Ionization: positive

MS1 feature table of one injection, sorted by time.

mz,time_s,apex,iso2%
532.803,233,2.8e4,-
704.060,233,2.8e4,-
694.111,233,2.8e4,-
525.333,233,2.5e4,-
525.549,233,2.4e4,-
516.563,233,1.8e4,-
703.409,233,1.5e4,-
512.061,233,1.4e4,-
682.077,233,1.2e4,-
532.301,233,1.2e4,-
526.799,233,9.3e3,-
527.802,233,8.6e3,-
550.066,233,8.4e3,-
511.811,233,1.4e4,-
721.093,233,1.1e4,-
533.303,233,8.2e3,-
535.839,233,1.1e5,-
535.589,233,1.0e5,-
536.826,233,8.8e4,-
537.076,233,8.5e4,-
540.598,233,6.9e4,-
708.104,233,4.1e4,-
543.559,233,4.0e4,-
527.324,233,4.0e4,-
556.581,233,3.9e4,-
542.057,233,3.2e4,-
718.740,233,3.1e4,-
543.079,233,2.8e4,-
536.338,233,2.2e4,-
536.554,233,2.1e4,-
527.575,233,2.0e4,-
709.759,233,1.6e4,-
537.579,233,1.4e4,-
722.411,233,1.0e4,-
544.308,233,9.3e3,-
537.799,233,7.6e3,-
717.425,234,7.0e4,-
543.812,234,3.9e4,-
557.322,234,2.4e4,-
523.075,234,1.6e4,-
522.819,234,1.6e4,-
543.310,234,1.4e4,-
723.786,234,1.2e4,-
696.757,234,1.0e4,-
243.152,234,8.2e3,-
539.307,234,7.4e3,-
539.559,234,7.4e3,-
546.846,234,1.2e5,-
546.595,234,9.2e4,-
551.603,234,8.7e4,-
548.083,234,8.4e4,-
547.832,234,8.0e4,-
731.765,234,6.1e4,-
538.330,234,4.5e4,-
551.839,234,4.0e4,-
722.779,234,3.7e4,-
554.086,234,3.4e4,-
553.065,234,3.4e4,-
547.346,234,2.9e4,-
538.578,234,2.8e4,-
568.080,234,2.7e4,-
569.321,234,2.3e4,-
547.559,234,2.0e4,-
735.771,234,1.6e4,-
735.426,234,1.4e4,-
734.421,234,1.0e4,-
737.078,234,9.9e3,-
552.844,234,8.8e4,-
554.568,234,4.7e4,-
733.413,234,3.9e4,-
554.817,234,3.4e4,-
534.074,234,2.0e4,-
554.317,234,1.9e4,-
533.826,234,1.6e4,-
724.418,234,1.5e4,-
426.115,234,1.4e4,-
739.789,234,1.0e4,-
572.079,234,1.0e4,-
562.611,235,1.1e5,-
563.848,235,1.1e5,-
557.599,235,1.1e5,-
559.088,235,8.8e4,-
558.835,235,8.6e4,-
578.590,235,4.1e4,-
565.089,235,3.8e4,-
564.076,235,3.7e4,-
549.587,235,3.2e4,-
558.352,235,3.2e4,-
568.327,235,2.8e4,-
737.452,235,2.5e4,-
558.574,235,2.5e4,-
580.330,235,2.4e4,-
738.136,235,2.3e4,-
556.070,235,1.8e4,-
559.590,235,1.7e4,-
726.434,235,1.0e4,-
711.417,235,9.8e3,-
550.565,235,8.3e3,-
451.661,235,8.2e3,-
583.084,235,8.1e3,-
746.437,235,6.3e4,-
549.337,235,5.5e4,-
565.575,235,5.0e4,-
565.827,235,4.8e4,-
748.423,235,4.3e4,-
569.576,235,2.8e4,-
567.074,235,2.0e4,-
565.325,235,1.8e4,-
750.439,235,1.6e4,-
566.324,235,1.5e4,-
450.670,235,7.6e3,-
573.617,235,1.2e5,-
574.853,235,1.2e5,-
568.610,235,1.1e5,-
570.095,235,9.3e4,-
569.843,235,8.6e4,-
761.113,235,6.0e4,-
573.854,235,5.6e4,-
576.100,235,4.0e4,-
752.464,235,3.5e4,-
560.591,235,3.5e4,-
569.362,235,3.3e4,-
579.333,235,3.0e4,-
764.786,235,1.4e4,-
571.831,235,1.1e4,-
459.676,235,9.3e3,-
576.581,236,5.6e4,-
560.344,236,5.5e4,-
576.832,236,5.3e4,-
762.762,236,4.2e4,-
575.078,236,3.2e4,-
555.841,236,2.0e4,-
576.330,236,1.7e4,-
463.668,236,1.6e4,-
462.884,236,1.5e4,-
577.332,236,1.4e4,-
459.475,236,1.3e4,-
561.324,236,1.2e4,-
462.679,236,1.1e4,-
459.274,236,1.1e4,-
582.833,236,1.0e4,-
768.088,236,1.0e4,-
460.672,236,9.9e3,-
463.085,236,9.9e3,-
711.913,236,7.5e3,-
568.855,236,1.1e5,-
580.853,236,8.8e4,-
581.103,236,8.7e4,-
571.346,236,6.9e4,-
775.790,236,5.8e4,-
777.438,236,5.0e4,-
587.105,236,4.3e4,-
580.369,236,3.5e4,-
590.338,236,3.0e4,-
580.583,236,2.9e4,-
472.674,236,2.5e4,-
766.803,236,2.2e4,58
472.474,236,2.2e4,-
587.337,236,2.0e4,-
468.281,236,1.8e4,-
471.893,236,1.7e4,-
760.581,236,1.7e4,-
469.270,236,1.6e4,-
779.454,236,1.4e4,-
783.099,236,1.3e4,-
781.106,236,1.2e4,-
468.076,236,1.2e4,-
265.163,236,1.2e4,-
469.066,236,1.1e4,-
780.455,236,1.0e4,-
782.754,236,8.5e3,-
579.611,236,1.1e5,-
587.838,236,5.1e4,-
587.586,236,4.8e4,-
571.100,236,4.6e4,-
600.851,236,4.6e4,-
600.601,236,4.0e4,-
567.097,236,3.2e4,-
591.587,236,3.1e4,-
782.165,236,2.2e4,-
588.834,236,1.9e4,-
468.484,236,1.7e4,-
701.902,236,1.2e4,-
473.467,236,1.2e4,-
794.797,236,1.1e4,-
783.818,236,7.8e3,-
590.620,236,1.2e5,-
591.858,236,9.3e4,-
592.108,236,8.2e4,-
582.357,236,7.6e4,-
790.467,236,6.2e4,-
595.874,236,5.9e4,-
611.857,236,5.5e4,-
792.113,236,4.7e4,-
481.485,236,4.2e4,-
480.497,236,4.0e4,-
598.113,236,3.8e4,-
480.697,236,3.5e4,-
477.294,236,3.4e4,-
589.089,236,3.2e4,-
477.088,236,3.1e4,-
481.276,236,2.9e4,-
781.821,236,2.9e4,-
794.465,236,2.0e4,-
796.828,236,1.9e4,-
473.882,236,1.9e4,-
781.475,236,1.7e4,-
701.647,236,1.2e4,-
797.767,236,1.1e4,-
790.145,236,1.1e4,-
583.583,236,1.0e4,-
592.839,236,9.9e3,-
239.962,236,7.7e3,-
598.597,237,5.5e4,-
598.845,237,5.4e4,-
582.605,237,4.4e4,-
486.102,237,4.2e4,-
600.091,237,3.0e4,-
578.102,237,2.8e4,-
602.597,237,2.8e4,-
482.475,237,2.3e4,-
598.342,237,2.2e4,-
599.839,237,2.0e4,-
478.085,237,1.9e4,-
482.276,237,1.7e4,-
485.689,237,1.5e4,-
477.874,237,1.3e4,-
479.072,237,8.9e3,-
602.864,237,8.7e4,-
593.363,237,7.6e4,-
489.303,237,6.3e4,-
489.503,237,6.1e4,-
490.499,237,6.0e4,-
805.139,237,5.7e4,-
593.616,237,4.8e4,-
806.788,237,4.6e4,-
485.894,237,4.4e4,-
602.380,237,3.2e4,-
489.096,237,3.0e4,-
488.516,237,2.2e4,-
488.317,237,1.9e4,-
484.907,237,1.9e4,-
486.676,237,1.7e4,-
809.475,237,1.5e4,-
808.813,237,1.2e4,-
627.113,237,9.1e3,-
498.310,237,9.9e4,-
609.854,237,6.5e4,-
498.512,237,6.4e4,-
609.602,237,6.1e4,-
490.296,237,5.7e4,-
611.099,237,4.7e4,-
491.495,237,3.0e4,-
613.600,237,2.9e4,-
610.844,237,2.9e4,-
486.300,237,2.8e4,-
609.354,237,2.5e4,-
485.112,237,2.3e4,-
588.859,237,2.2e4,-
610.352,237,2.0e4,-
487.296,237,1.6e4,-
605.600,237,1.3e4,-
487.879,237,9.8e3,-
139.986,237,7.8e3,-
498.108,238,1.0e5,-
613.873,238,1.0e5,-
604.370,238,9.7e4,-
614.124,238,9.2e4,-
499.308,238,8.2e4,-
620.859,238,7.1e4,-
494.904,238,6.7e4,-
604.621,238,6.6e4,-
494.705,238,6.3e4,-
497.320,238,5.2e4,-
604.120,238,5.1e4,-
821.464,238,5.1e4,-
819.815,238,4.9e4,-
495.103,238,4.6e4,-
623.359,238,4.4e4,-
493.914,238,4.0e4,-
493.713,238,3.4e4,-
497.118,238,3.4e4,-
497.523,238,3.2e4,-
620.359,238,2.9e4,-
499.882,238,2.2e4,-
495.482,238,1.9e4,-
823.481,238,1.6e4,-
810.835,238,1.6e4,-
594.340,238,1.5e4,-
827.129,238,1.3e4,-
496.681,238,1.2e4,-
605.351,238,1.1e4,-
507.319,238,9.6e4,-
624.879,238,9.5e4,-
506.127,238,8.6e4,-
620.609,238,6.6e4,-
506.327,238,5.6e4,-
503.911,238,5.5e4,-
622.108,238,4.8e4,-
507.515,238,4.6e4,-
624.610,238,3.5e4,-
503.299,238,2.9e4,-
825.845,238,2.6e4,-
621.358,238,2.2e4,-
500.503,238,2.1e4,-
616.355,238,1.6e4,-
509.490,238,1.5e4,-
615.375,238,1.1e5,-
625.128,238,1.1e5,-
503.710,238,9.4e4,-
615.627,238,7.7e4,-
503.509,238,7.5e4,-
508.310,238,7.4e4,-
631.864,238,6.7e4,-
505.924,238,6.5e4,-
502.720,238,6.1e4,-
631.612,238,5.9e4,-
633.114,238,5.8e4,-
834.491,238,5.3e4,-
611.119,238,5.1e4,-
508.895,238,5.0e4,-
633.366,238,4.9e4,-
836.139,238,4.5e4,-
502.519,238,4.2e4,-
497.901,238,3.9e4,-
502.921,238,3.7e4,-
507.689,238,3.5e4,-
634.365,238,3.4e4,-
631.365,238,3.4e4,-
611.372,238,3.1e4,-
519.312,238,2.5e4,-
835.487,238,2.2e4,-
492.503,238,2.2e4,-
508.690,238,2.1e4,-
504.284,238,2.0e4,-
505.484,238,1.4e4,-
512.515,239,1.2e5,-
512.311,239,1.2e5,-
514.732,239,1.1e5,-
636.138,239,1.1e5,-
635.884,239,1.0e5,-
515.131,239,9.5e4,-
512.719,239,7.7e4,-
626.132,239,7.7e4,-
516.497,239,6.0e4,-
504.707,239,5.4e4,-
644.119,239,5.4e4,-
529.306,239,5.1e4,-
511.727,239,4.6e4,-
849.169,239,4.5e4,-
645.370,239,3.8e4,-
850.813,239,3.8e4,-
643.865,239,3.4e4,-
509.305,239,3.2e4,-
520.897,239,3.2e4,-
635.614,239,3.1e4,-
529.503,239,3.0e4,-
514.296,239,2.7e4,-
519.898,239,2.5e4,-
840.854,239,2.1e4,-
627.361,239,1.8e4,-
511.524,239,8.4e4,-
525.128,239,7.8e4,-
517.912,239,7.4e4,-
517.698,239,7.2e4,-
642.620,239,6.5e4,-
642.141,239,6.4e4,-
642.869,239,5.8e4,-
644.369,239,4.5e4,-
655.882,239,4.4e4,-
537.125,239,4.2e4,-
865.825,239,3.7e4,-
517.498,239,3.3e4,-
513.089,239,3.1e4,-
522.701,239,2.8e4,-
501.507,239,2.8e4,-
514.495,239,2.1e4,-
518.299,239,2.1e4,-
627.612,239,1.6e4,-
521.121,239,1.3e5,-
520.328,239,1.2e5,-
647.142,239,1.0e5,-
521.522,239,9.9e4,-
520.130,239,9.7e4,-
646.890,239,9.5e4,-
520.533,239,7.6e4,-
637.139,239,7.5e4,-
525.300,239,6.8e4,-
655.631,239,5.1e4,-
524.137,239,4.6e4,-
506.711,239,4.4e4,-
526.301,239,4.1e4,-
521.900,239,3.9e4,-
863.842,239,3.9e4,-
509.914,239,3.2e4,-
646.619,239,3.1e4,-
527.101,239,2.7e4,-
642.369,239,2.7e4,-
528.504,239,2.3e4,-
876.863,240,1.0e5,-
